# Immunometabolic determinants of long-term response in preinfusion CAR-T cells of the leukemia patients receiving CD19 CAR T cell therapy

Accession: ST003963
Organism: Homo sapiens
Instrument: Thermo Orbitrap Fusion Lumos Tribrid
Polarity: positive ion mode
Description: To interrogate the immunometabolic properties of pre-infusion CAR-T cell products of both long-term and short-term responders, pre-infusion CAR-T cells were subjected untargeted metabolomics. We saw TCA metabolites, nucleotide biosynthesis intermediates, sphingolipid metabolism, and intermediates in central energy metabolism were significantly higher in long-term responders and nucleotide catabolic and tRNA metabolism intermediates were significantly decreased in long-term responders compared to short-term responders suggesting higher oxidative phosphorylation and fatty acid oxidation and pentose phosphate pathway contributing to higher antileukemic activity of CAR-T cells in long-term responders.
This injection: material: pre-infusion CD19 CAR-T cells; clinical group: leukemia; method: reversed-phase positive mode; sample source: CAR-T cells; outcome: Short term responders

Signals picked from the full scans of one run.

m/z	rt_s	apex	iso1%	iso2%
253.1283	267	1.8e5	-	-
716.5096	267	1.8e5	-	-
994.7092	267	1.5e5	-	-
987.9123	269	1.3e6	30	-
988.5139	269	1.2e6	6	-
1234.6378	269	9.9e5	157	-
617.6982	269	7.6e5	20	-
706.6563	269	7.3e5	-	-
987.7115	269	5.9e5	-	-
1234.3870	269	5.8e5	226	-
618.5756	269	3.1e5	-	-
1240.3839	269	2.2e5	81	-
549.3998	269	2.0e5	137	-
365.0924	269	1.8e5	-	-
706.5130	270	1.4e6	-	-
329.1216	270	1.2e6	-	-
705.7970	270	1.1e6	34	-
248.0312	270	1.1e6	-	-
349.1276	270	1.0e6	-	-
358.0751	270	9.2e5	-	-
197.0492	270	8.9e5	-	-
988.7142	270	8.7e5	-	-
327.1330	270	7.2e5	13	-
824.2641	270	7.0e5	-	-
823.2616	270	6.6e5	-	-
495.1888	270	6.4e5	-	-
135.0747	270	5.4e5	-	-
618.4500	270	5.1e5	-	-
549.5112	270	4.8e5	-	-
117.0641	270	4.5e5	-	-
106.0764	270	4.5e5	-	-
359.0829	270	4.5e5	-	-
232.0590	270	3.8e5	-	-
352.1644	270	3.5e5	-	-
712.0870	270	3.2e5	-	-
153.0854	270	2.7e5	-	-
830.4323	270	2.6e5	-	-
357.1197	270	2.4e5	-	-
711.9440	270	2.4e5	-	-
342.1071	270	2.1e5	-	-
623.3274	270	2.0e5	-	-
549.2881	270	2.0e5	118	-
216.0813	270	1.8e5	-	-
140.0681	270	1.7e5	-	-
367.0907	270	1.6e5	-	-
996.5177	270	1.5e5	-	-
250.0317	270	1.5e5	-	-
830.2654	270	1.5e5	94	-
213.0645	270	1.5e5	-	-
205.0971	271	9.5e5	11	-
712.2286	271	2.4e5	-	-
223.0490	271	2.1e5	-	-
238.0763	271	1.9e5	-	-
137.0460	271	1.8e5	-	-
623.0768	271	1.7e5	-	-
146.0601	271	1.5e5	-	-
227.1755	271	8.2e5	12	-
711.8007	271	1.7e5	-	-
152.1070	272	1.6e5	-	-
113.9636	274	1.0e6	-	-
283.1751	274	9.0e5	15	-
300.2018	274	7.3e5	14	-
305.1572	274	1.7e5	-	-
258.1165	274	1.7e5	-	-
832.0885	275	4.9e5	-	-
230.0982	275	4.0e5	-	-
207.1129	275	3.6e5	-	-
832.4228	275	3.5e5	-	-
162.1106	275	2.4e5	-	-
209.1134	275	2.0e5	-	-
224.1112	275	1.8e5	-	-
713.6493	275	1.8e5	-	-
713.0771	275	1.7e5	40	-
713.7926	275	1.6e5	-	-
713.5061	275	3.5e5	-	-
713.2196	275	3.0e5	-	-
831.9215	275	2.9e5	125	-
998.3033	275	2.2e5	-	-
998.5035	275	2.1e5	-	-
713.3630	276	3.4e5	-	-
538.7814	276	1.9e5	-	-
140.0817	277	1.1e6	-	-
126.1025	277	2.5e5	-	-
179.0928	277	4.1e5	-	-
314.1811	277	2.8e5	-	-
297.1545	277	1.7e5	-	-
113.0708	278	5.9e5	-	-
138.0661	278	1.6e5	-	-
115.0865	279	5.8e5	-	-
113.1072	279	4.5e5	-	-
125.0709	279	3.8e5	-	-
209.1384	280	1.9e5	-	-
182.1088	280	2.7e5	18	14
709.6536	280	1.8e5	-	-
709.5108	280	1.7e5	-	-
141.0658	281	5.0e5	-	-
113.1072	281	4.2e5	-	-
114.0913	281	3.4e5	-	-
111.0916	282	2.4e5	-	-
168.1469	282	1.9e5	-	-
344.2279	282	1.2e6	14	-
327.2015	282	5.4e5	19	-
113.0708	282	5.1e5	-	-
126.1025	282	2.8e5	-	-
122.0713	282	2.2e5	-	-
188.0932	284	1.4e6	9	-
227.1755	284	1.7e5	-	-
140.0818	285	9.7e5	-	-
113.0709	285	5.6e5	-	-
113.1073	285	4.6e5	9	-
131.1622	285	3.3e5	-	-
114.0549	285	3.1e5	-	-
113.9636	285	1.0e6	-	-
358.2072	285	3.7e5	-	-
154.9902	285	3.4e5	-	-
126.1025	286	2.7e5	-	-
125.0363	287	3.8e5	-	-
150.0914	287	4.6e5	-	-
372.1865	288	1.5e5	-	-
195.0877	288	1.5e5	-	-
182.9853	288	2.2e5	-	-
201.9926	288	1.5e5	-	-
371.2276	289	5.5e5	18	-
129.1022	289	4.6e5	-	-
126.0549	289	3.0e5	-	-
174.1488	290	4.0e5	9	-
126.1025	290	2.6e5	-	-
343.0343	290	2.3e5	-	-
360.0609	290	1.9e5	-	-
402.2334	292	3.3e5	-	-
130.0498	294	2.2e5	-	-
415.2540	296	2.7e5	-	-
124.0757	296	2.5e5	-	-
137.0708	296	1.5e5	-	-
416.2128	296	1.5e5	-	-
220.1332	296	1.7e5	-	-
340.2595	297	1.3e6	21	-
113.1072	297	4.1e5	-	-
129.1022	297	3.7e5	-	-
180.0657	297	1.7e5	-	-
516.3016	298	1.8e5	-	-
125.0597	298	2.4e5	-	-
223.0979	299	5.2e5	12	-
446.2598	299	3.6e5	19	-
113.0709	300	4.5e5	-	-
113.1072	300	3.9e5	-	-
459.2802	302	2.6e5	-	-
460.2390	302	1.8e5	-	-
130.0079	303	2.3e5	-	-
145.0353	303	2.0e5	-	-
113.1072	304	3.9e5	-	-
560.3278	304	2.0e5	30	-
113.9636	305	7.3e5	-	-
490.2859	305	2.7e5	27	-
649.3592	305	1.5e5	-	-
118.0862	305	1.2e6	-	-
125.0363	307	3.4e5	-	-
503.3065	307	1.9e5	32	-
114.0912	308	5.2e5	7	-
504.2653	308	2.9e5	24	-
113.1072	308	4.0e5	-	-
604.3542	308	2.5e5	24	-
736.3913	308	2.5e5	75	-
216.1958	309	3.9e5	12	-
183.1017	310	3.1e5	-	-
534.3122	310	2.6e5	29	-
202.2165	311	2.7e5	-	-
453.3437	311	1.5e6	26	4
178.2847	311	1.8e5	-	-
564.3591	312	1.3e6	26	5
124.0869	312	7.9e5	-	-
223.1541	312	5.5e5	13	-
170.1175	312	2.7e5	-	-
766.8536	313	3.6e5	-	-
767.0085	313	3.2e5	-	-
830.5908	313	2.6e5	-	-
830.4247	313	2.6e5	82	-
210.1102	313	2.2e5	-	-
766.6231	313	2.1e5	-	-
290.1600	313	1.9e5	-	-
906.1892	313	1.9e5	-	-
906.0993	313	1.6e5	-	-
830.9237	313	1.6e5	-	-
711.8650	313	1.6e5	-	-
1107.2288	313	1.6e5	-	-
711.9366	313	1.5e5	-	-
116.1069	313	2.9e5	-	-
712.0792	313	2.8e5	-	-
766.7773	313	2.7e5	-	-
712.1509	313	2.6e5	-	-
648.3803	313	2.0e5	37	-
996.4062	313	1.9e5	-	-
819.0482	313	1.8e5	-	-
766.9320	313	1.7e5	-	-
295.1154	313	1.6e5	-	-
712.2940	313	1.6e5	-	-
905.9160	313	1.6e5	-	-
996.3057	313	1.6e5	-	-
714.7269	314	8.9e5	-	-
779.3369	314	4.3e5	-	-
